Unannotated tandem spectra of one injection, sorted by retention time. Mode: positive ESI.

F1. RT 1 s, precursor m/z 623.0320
125.9662	5
269.9243	5
287.9355	5
289.9305	7
290.9152	5
291.9269	4
311.9365	4
329.9489	4
331.9434	13
333.9406	4
349.9563	4
351.9516	9
353.9474	5
373.9564	4
393.9643	23
395.9602	4
413.9703	14
415.9669	13
455.9824	20
457.9785	6
475.9899	22
477.9859	36
540.0038	100
541.0074	9
558.0143	34
623.0317	77

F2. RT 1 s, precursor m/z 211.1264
70.0317	65
72.0111	8
86.0666	17
92.9905	9
98.0302	51
98.9730	7
99.9774	5
104.9839	11
110.0323	7
111.9997	10
114.0635	29
114.9693	9
116.9590	4
116.9860	17
122.9977	33
126.0516	5
127.0625	8
130.9716	4
132.9337	6
134.9974	33
137.0432	6
138.1032	69
146.9993	6
148.9896	5
149.0157	11
153.0438	22
154.0508	97
155.0556	12
155.1318	22
161.0179	10
164.9658	4
166.1006	7
183.1287	59
211.1264	100

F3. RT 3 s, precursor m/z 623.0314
269.9238	5
289.9315	8
290.9142	4
329.9480	4
331.9435	12
333.9393	4
351.9511	9
353.9462	6
373.9568	4
393.9626	25
395.9578	4
413.9706	16
415.9663	13
455.9821	20
457.9782	5
475.9890	22
477.9848	40
478.9839	4
540.0035	100
541.0057	9
558.0139	34
623.0308	82

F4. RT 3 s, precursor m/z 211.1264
70.0316	66
72.0107	9
86.0651	15
86.9727	8
92.9902	6
98.0310	42
98.9719	5
98.9901	6
104.9835	21
110.0312	6
111.9995	7
114.0640	41
116.9853	8
122.9967	38
126.0174	5
126.0514	9
127.0630	9
130.9762	7
132.9833	5
134.9987	29
138.1030	85
148.9874	5
149.0158	6
153.0086	7
153.0410	11
154.0511	100
155.0534	12
155.1304	23
161.0170	5
164.9639	7
166.1011	14
167.1315	9
183.1283	35
194.0976	9
209.1146	5
211.1264	72

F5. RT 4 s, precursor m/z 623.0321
269.9234	4
287.9357	4
289.9310	7
290.9148	4
331.9439	12
333.9395	4
351.9501	8
353.9451	5
373.9559	4
393.9631	21
395.9602	4
413.9695	13
415.9659	14
455.9818	19
457.9784	7
475.9892	22
477.9848	37
540.0035	100
541.0064	9
558.0154	33
623.0314	87

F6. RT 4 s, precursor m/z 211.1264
60.9534	4
68.0140	4
70.0312	71
72.0112	8
86.0644	27
92.9904	8
93.0405	4
98.0310	46
98.9446	5
98.9712	7
100.9900	4
104.9841	12
112.0002	11
114.0639	34
116.9852	8
122.9971	34
124.0854	5
127.0606	12
130.9746	5
132.9330	4
134.9989	14
137.0438	7
138.1034	75
139.1079	4
148.9879	8
149.0147	4
152.0460	4
153.0421	13
154.0503	100
155.0568	7
155.1319	15
156.1150	5
161.0164	6
167.1299	6
183.1285	46
211.1257	75

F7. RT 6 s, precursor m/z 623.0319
269.9232	4
287.9348	4
289.9308	8
290.9168	4
291.9261	4
311.9362	4
329.9474	4
331.9442	11
351.9511	9
353.9471	5
373.9569	4
393.9638	21
395.9597	5
413.9702	14
415.9660	14
455.9827	19
457.9790	7
475.9901	21
477.9855	38
540.0037	100
541.0063	10
558.0150	35
623.0317	88

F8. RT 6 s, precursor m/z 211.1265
70.0315	59
72.0110	11
83.9828	7
86.0653	30
87.0689	6
92.9908	13
98.0303	50
98.9732	8
104.9834	9
110.0316	9
111.9999	8
114.0644	31
116.9853	7
122.9967	43
124.0852	6
126.0538	7
127.0610	11
130.9757	9
134.9980	28
137.0132	7
138.1034	89
139.1092	7
146.9513	5
146.9961	5
149.0146	7
153.0445	12
154.0508	100
155.0591	8
155.1307	14
161.0190	7
164.9653	6
166.1013	11
183.1293	39
184.1334	5
194.0970	13
211.1262	81

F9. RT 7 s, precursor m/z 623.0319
125.9654	4
269.9230	4
287.9347	4
289.9313	7
290.9160	5
291.9262	4
311.9369	4
329.9477	4
331.9440	12
351.9505	8
353.9462	4
393.9638	23
395.9594	4
413.9704	14
415.9658	15
455.9834	20
457.9810	6
475.9894	22
477.9853	38
540.0036	100
541.0062	10
558.0148	32
623.0312	84

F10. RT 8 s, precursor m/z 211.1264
70.0315	87
72.0119	5
86.0654	26
92.9902	13
98.0310	61
98.9750	5
99.0309	6
100.0454	5
104.9847	15
110.0310	10
112.0007	7
114.0644	36
115.0666	5
116.9866	9
122.9964	49
126.0494	5
127.0588	9
130.9752	6
132.9324	5
132.9830	5
134.9987	26
137.0473	5
138.1034	94
140.1196	8
146.9993	7
153.0116	8
153.0416	23
154.0499	100
155.0576	9
155.1334	21
161.0174	8
166.0999	13
183.1295	46
194.0996	10
209.1076	5
211.1251	95

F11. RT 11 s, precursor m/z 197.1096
70.0318	46
72.0473	14
90.9159	3
92.9904	5
98.0312	26
98.9460	25
100.0474	9
114.9235	5
116.9594	5
124.0857	41
124.9921	13
125.0911	5
126.0539	4
127.0630	5
130.9780	3
132.9330	19
134.9713	4
136.9948	8
137.0466	8
140.9995	4
141.1142	10
142.9297	7
146.9990	3
150.9478	13
152.0855	8
153.0436	20
153.1156	3
154.0511	100
158.9995	5
165.0177	4
169.1118	20
170.1149	5
173.9646	5
177.0139	3
195.0947	4
197.1093	48

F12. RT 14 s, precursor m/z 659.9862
96.8928	9
104.9630	19
119.9760	14
133.9949	13
140.0439	10
149.9901	10
158.9431	8
164.0099	7
172.9582	24
177.0034	9
177.0398	26
186.9756	13
191.0568	100
199.9739	8
200.0227	17
203.0326	13
207.0335	17
213.9863	12
215.9996	8
219.0647	70
230.9200	18
235.0387	13
240.9518	27
244.9377	21
246.9011	10
254.9661	22
271.9495	12
280.0788	10
281.9810	10
295.9947	12
327.0383	8
341.0518	9
365.0962	25
366.0993	7
368.0756	7
382.0861	17

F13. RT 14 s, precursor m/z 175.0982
70.0321	100
84.9845	6
100.9782	5
102.9765	5
112.0582	7
116.0436	17
118.0586	19
118.9925	9
130.0725	17
137.0034	5
151.0225	5
158.0697	4
175.0987	8

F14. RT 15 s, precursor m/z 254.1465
70.0315	5
98.0306	13
122.0702	4
125.0450	24
167.0965	40
168.0994	3
194.1098	10
195.0938	100
196.0973	8
254.1466	8

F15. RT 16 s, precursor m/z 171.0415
106.0369	6
124.0497	8
134.0352	100
135.0385	15
152.0477	18

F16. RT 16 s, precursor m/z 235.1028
70.0317	5
82.0209	8
83.0287	5
93.0145	7
110.0435	100
111.0459	4
121.0130	4
137.0462	3
149.0476	3
154.0507	6
162.0806	17
166.0396	5
207.1060	8
217.0913	8
235.1031	52

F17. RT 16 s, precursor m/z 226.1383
70.0317	15
84.0495	14
98.0307	5
112.0479	8
125.0450	100
126.0494	5
127.0605	4
136.0874	4
141.0781	4
153.0433	9
154.0509	55
155.0547	3
169.0753	5
181.1135	19
209.1107	93
210.1136	5
226.1383	6

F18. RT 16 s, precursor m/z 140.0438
77.0064	37
81.0019	4
91.0241	39
92.0279	8
93.0398	20
94.0126	3
95.0197	17
102.0171	9
103.0256	100
104.0292	13
105.0168	13
121.0382	42
122.0413	6
140.0425	3

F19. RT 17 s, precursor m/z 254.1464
70.0316	4
98.0307	13
122.0705	3
125.0450	22
166.1124	3
167.0966	39
194.1097	11
195.0939	100
196.0970	7
254.1466	9

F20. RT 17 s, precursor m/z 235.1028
70.0320	5
81.0129	3
82.0210	9
83.0287	6
93.0147	6
110.0435	100
111.0462	4
121.0137	4
146.0363	5
149.0480	3
154.0508	5
162.0806	17
166.0395	5
207.1060	7
217.0913	9
235.1032	48

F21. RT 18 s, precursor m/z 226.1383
70.0315	16
84.0496	14
98.0304	6
99.0623	4
112.0484	9
125.0451	100
126.0494	4
127.0607	5
136.0871	4
138.1034	4
153.0426	9
154.0509	54
155.0545	3
169.0764	4
181.1138	19
183.1279	3
209.1105	84
210.1137	5
211.1250	3
226.1388	5

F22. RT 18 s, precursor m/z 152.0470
70.0318	8
77.0063	7
79.0227	8
80.0177	16
81.0260	7
82.0332	8
94.0354	16
95.0202	4
106.0369	25
107.0444	4
108.0162	9
109.0213	4
110.0074	21
122.0343	6
123.0406	12
124.0498	10
127.0254	4
127.0609	9
128.0210	3
134.0350	100
135.0055	49
135.0381	6
137.0237	4
150.0546	6

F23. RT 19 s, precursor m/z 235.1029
70.0317	5
81.0129	3
82.0207	9
83.0290	6
93.0149	6
110.0436	100
111.0465	4
121.0122	5
128.0235	3
137.0460	3
138.0417	3
146.0363	13
149.0471	3
154.0510	5
162.0804	15
166.0399	5
207.1058	6
217.0915	7
235.1028	46

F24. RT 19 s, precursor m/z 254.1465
70.0315	4
98.0307	12
122.0699	4
124.0130	4
125.0450	22
167.0963	39
168.0999	3
194.1093	12
195.0936	100
196.0972	7
254.1467	8

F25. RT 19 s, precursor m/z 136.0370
91.0242	4
91.9942	18
94.0104	7
103.0256	6
109.0229	5
119.0087	100
120.0112	4
136.0371	45

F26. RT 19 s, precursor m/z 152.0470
70.0318	11
77.0058	7
79.0227	7
79.9922	4
80.0179	15
81.0253	7
82.0079	4
82.0347	6
92.9771	3
94.0347	11
95.0175	3
106.0371	20
107.0075	6
107.0440	5
108.0152	10
109.0183	4
110.0071	41
122.0340	5
123.0408	8
123.0676	3
124.0484	10
127.0233	3
127.0609	7
128.0197	8
134.0351	100
135.0051	81
135.0343	6
136.0092	4
150.0530	10

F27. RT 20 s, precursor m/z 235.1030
70.0316	4
81.0130	3
82.0208	8
83.0288	6
93.0147	6
110.0434	100
111.0462	4
121.0129	3
149.0474	4
154.0504	5
162.0803	17
166.0392	6
207.1059	8
217.0911	9
235.1027	55

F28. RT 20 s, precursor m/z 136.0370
91.0239	6
91.9940	20
94.0102	7
103.0255	8
109.0230	5
119.0085	100
120.0112	3
121.0382	4
136.0369	42

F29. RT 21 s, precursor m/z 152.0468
70.0311	7
77.0060	9
79.0224	6
80.0179	10
81.0248	8
82.0339	5
94.0352	14
95.0190	6
105.0163	3
106.0365	18
107.0444	4
108.0149	12
109.0124	4
110.0068	13
122.0333	4
123.0417	9
124.0499	8
127.0230	3
127.0609	5
133.0249	5
134.0350	100
135.0054	26
135.0369	7
150.0541	9

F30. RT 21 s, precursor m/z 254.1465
70.0315	4
98.0307	12
122.0701	3
125.0450	21
166.1120	4
167.0964	40
194.1094	13
195.0937	100
196.0970	7
254.1462	10

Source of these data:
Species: Staphylococcus sp.
Acquired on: impact HD
Preparation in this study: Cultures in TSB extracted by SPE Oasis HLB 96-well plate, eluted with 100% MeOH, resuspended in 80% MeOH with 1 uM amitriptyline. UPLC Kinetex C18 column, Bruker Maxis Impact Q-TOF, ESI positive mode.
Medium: TSB
Setting: human skin isolate
Extract: SPE HLB, 100% MeOH elution
Material: culture extract of skin isolate
Dataset: Human Skin Microbiome Isolates
